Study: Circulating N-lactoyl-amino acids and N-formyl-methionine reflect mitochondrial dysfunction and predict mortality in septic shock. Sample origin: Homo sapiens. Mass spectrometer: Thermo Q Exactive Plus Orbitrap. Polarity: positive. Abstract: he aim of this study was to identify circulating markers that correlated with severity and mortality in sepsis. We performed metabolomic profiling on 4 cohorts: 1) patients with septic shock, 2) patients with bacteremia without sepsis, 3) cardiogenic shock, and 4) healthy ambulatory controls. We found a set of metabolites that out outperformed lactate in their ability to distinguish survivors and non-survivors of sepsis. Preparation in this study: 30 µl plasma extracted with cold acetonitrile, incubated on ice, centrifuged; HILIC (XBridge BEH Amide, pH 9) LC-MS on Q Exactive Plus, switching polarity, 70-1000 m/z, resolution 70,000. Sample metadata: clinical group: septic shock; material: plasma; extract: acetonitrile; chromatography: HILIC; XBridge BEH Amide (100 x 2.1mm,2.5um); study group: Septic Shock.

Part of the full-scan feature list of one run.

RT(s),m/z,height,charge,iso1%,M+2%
280,235.165,4.1e7,1,11,-
280,261.181,2.6e7,1,12,-
280,119.090,1.6e7,1,3,-
280,221.186,9.4e6,1,10,-
280,247.202,5.9e6,1,14,-
280,287.196,5.2e6,1,18,-
280,257.147,5.2e6,1,11,-
280,140.068,4.8e6,1,6,-
281,144.102,1.3e8,1,0,-
281,145.105,9.8e6,1,3,-
282,190.107,2.6e6,1,9,-
283,94.065,9.4e6,-,-,-
283,176.139,7.5e6,1,7,-
283,202.155,4.1e6,1,9,-
283,211.071,3.9e6,1,10,-
284,182.081,4.1e7,-,-,-
285,94.065,2.5e7,1,7,-
285,201.160,6.8e6,1,10,5
285,417.161,3.3e6,-,-,-
287,182.081,1.0e8,1,10,-
287,165.055,1.9e7,1,10,-
287,136.076,1.6e7,1,9,-
287,539.187,6.8e6,1,27,6
287,380.095,6.6e6,1,18,2
287,123.044,5.5e6,1,7,-
287,375.140,4.3e6,1,17,-
287,119.049,2.8e6,1,8,-
287,134.118,2.7e6,1,7,-
287,147.044,2.5e6,1,8,-
288,286.128,5.5e6,1,12,-
288,348.069,5.0e6,1,17,-
289,138.055,1.6e8,1,8,-
289,246.109,4.5e7,1,10,1
289,148.097,7.8e6,1,6,-
289,438.161,4.5e6,1,17,3
289,443.116,4.2e6,1,16,4
290,350.085,1.7e7,1,15,2
290,509.177,1.4e7,1,25,5
290,175.071,6.2e6,1,6,-
290,366.058,4.9e6,1,19,7
291,345.129,2.0e7,1,15,2
291,152.071,1.4e7,1,8,-
291,110.060,1.1e7,1,6,-
291,328.103,7.8e6,1,16,2
291,475.192,2.5e6,1,24,-
292,160.097,7.3e7,1,7,1
292,445.182,3.6e7,1,21,3
292,222.079,1.5e7,1,9,4
292,386.156,8.7e6,1,12,4
292,171.076,6.2e6,-,-,-
292,217.118,5.2e6,1,9,-
292,218.150,3.2e6,1,9,-
292,86.060,2.4e6,-,-,-
294,72.081,3.6e7,1,4,-
294,212.103,3.0e7,1,9,-
294,126.022,1.9e7,1,2,5
294,262.165,3.8e6,1,13,-
295,478.192,2.6e7,1,21,5
295,86.096,1.0e7,1,7,-
295,158.081,6.0e6,1,8,-
295,542.187,4.1e6,1,27,-
295,254.161,3.7e6,1,11,-
295,121.028,2.7e6,-,-,-
296,383.095,8.0e7,1,17,3
296,378.139,4.8e7,1,16,3
296,171.076,4.2e7,1,7,-
296,185.081,2.7e7,1,9,-
296,361.113,1.5e7,1,15,3
296,149.060,9.6e6,1,8,-
296,137.060,5.5e6,1,9,-
296,399.069,5.5e6,1,18,8
296,343.102,4.7e6,1,15,-
297,104.071,2.1e7,1,4,-
298,204.123,4.7e8,1,10,1
298,207.142,7.8e7,1,9,1
298,85.028,4.6e6,1,5,-
298,146.081,4.5e6,1,10,-
298,226.105,3.0e6,1,14,-
299,608.312,6.7e6,1,26,-
299,432.270,5.2e6,-,-,-
301,229.155,3.0e8,1,12,-
301,95.060,4.8e6,1,10,-
301,230.152,2.5e6,-,-,-
302,130.086,1.7e7,1,6,-
302,171.076,1.4e7,-,-,-
302,506.187,1.1e7,1,24,-
302,443.166,7.2e6,1,20,-
302,476.176,4.7e6,1,21,-
302,381.165,4.4e6,1,18,-
302,116.066,3.3e6,-,-,-
303,70.065,1.8e7,1,7,-
303,212.103,1.6e7,1,10,-
303,328.094,7.3e6,1,15,34
303,185.092,3.1e6,-,-,-
303,292.150,2.8e6,-,-,-
304,116.071,8.1e8,1,0,-
304,117.074,4.7e7,1,2,-
304,241.155,2.8e7,1,11,-
304,177.087,6.7e6,1,7,-
304,137.071,6.6e6,1,6,-
304,173.092,4.9e6,1,7,-
304,158.092,4.4e6,-,-,-
304,338.087,4.3e6,1,15,-
304,160.108,3.2e6,-,-,-
304,429.079,2.5e6,-,-,-
305,408.096,5.3e7,1,16,4
305,205.068,1.9e7,1,5,-
305,118.086,1.2e7,-,-,-
305,230.114,8.7e6,1,9,-
305,443.116,8.3e6,1,21,-
305,182.081,8.2e6,1,9,-
305,182.048,6.2e6,1,5,4
305,241.070,4.7e6,2,20,-
305,178.053,4.6e6,-,-,-
305,438.161,4.5e6,1,22,-
305,396.150,3.3e6,1,14,-
305,266.102,2.9e6,1,16,26
305,288.084,2.7e6,-,-,-
306,283.140,2.0e7,1,13,-
306,174.124,2.9e6,-,-,-
306,236.095,2.6e6,-,-,-
307,141.066,2.1e8,1,7,-
307,198.087,1.7e7,1,7,-
307,282.120,1.6e7,1,11,-
307,240.095,3.5e6,-,-,-
307,218.114,3.2e6,-,-,-
307,201.087,2.6e6,-,-,-
309,147.047,8.9e7,1,7,5
309,164.074,7.0e7,1,7,5
309,203.053,6.5e7,1,6,1
309,248.149,4.3e7,1,13,-
309,209.073,2.6e7,-,-,-
309,204.134,2.5e7,1,8,-
309,157.061,2.0e7,1,6,-
309,272.076,1.5e7,1,11,-
309,411.090,5.8e6,1,17,-
309,119.016,3.8e6,-,-,-
309,406.134,3.3e6,-,-,-
309,244.079,3.1e6,-,-,-
310,198.097,9.3e6,1,6,-
310,180.087,4.5e6,1,7,-
310,204.118,3.5e6,-,-,-
311,413.105,4.2e7,1,18,3
311,408.150,3.5e7,1,17,3
311,414.054,2.8e7,1,15,8
311,390.085,1.3e7,1,18,-
311,270.156,1.0e7,1,11,-
311,214.053,3.9e6,1,10,-
311,312.111,3.7e6,1,11,-
311,412.067,3.3e6,1,21,-
311,370.064,2.7e6,-,-,-
312,247.093,2.8e8,1,10,1
312,104.071,2.2e7,1,7,-
312,458.202,7.5e6,1,26,-
312,463.157,5.5e6,1,22,-
312,480.088,2.6e6,1,14,-
312,399.090,2.5e6,-,-,-
313,148.097,6.6e6,1,6,-
313,190.094,3.2e6,-,-,-
313,254.088,2.9e6,1,10,-
313,281.113,2.9e6,-,-,-
313,330.118,2.6e6,1,17,-
314,277.089,9.1e6,1,9,-
314,164.092,6.7e6,1,6,-
314,162.113,6.3e6,1,7,-
314,402.054,3.8e6,1,14,9
316,240.062,5.6e7,1,9,1
316,132.077,1.2e7,1,4,-
316,146.092,1.2e7,1,4,-
316,202.082,1.2e7,1,8,-
316,112.051,1.0e7,-,-,-
316,413.141,1.0e7,1,18,-
316,343.064,6.8e6,1,13,-
316,262.044,6.5e6,-,-,-
316,263.074,5.7e6,1,8,-
316,344.134,4.1e6,1,14,-
316,114.066,3.4e6,-,-,-
316,271.093,2.6e6,-,-,-
317,269.125,4.9e7,1,12,-
317,280.139,1.1e7,1,11,-
317,205.118,5.1e6,1,10,-
317,286.159,4.3e6,-,-,-
317,208.100,3.0e6,1,9,5
318,245.161,2.4e7,1,10,-
318,169.036,1.1e7,-,-,-
318,592.317,6.8e6,1,23,-
319,122.081,1.7e7,1,4,1
319,417.198,7.1e6,1,18,-
319,346.222,6.2e6,1,19,-
319,233.063,5.6e6,-,-,-
319,267.109,4.6e6,1,10,7
319,134.081,4.1e6,1,5,-
319,131.118,3.6e6,1,6,-
319,295.129,3.5e6,-,-,-
320,548.291,1.8e7,1,24,5
320,399.090,5.7e6,-,-,-
320,344.207,4.6e6,1,19,-
320,178.107,3.7e6,-,-,-
320,90.055,3.0e6,-,-,-
320,114.091,2.7e6,1,6,-
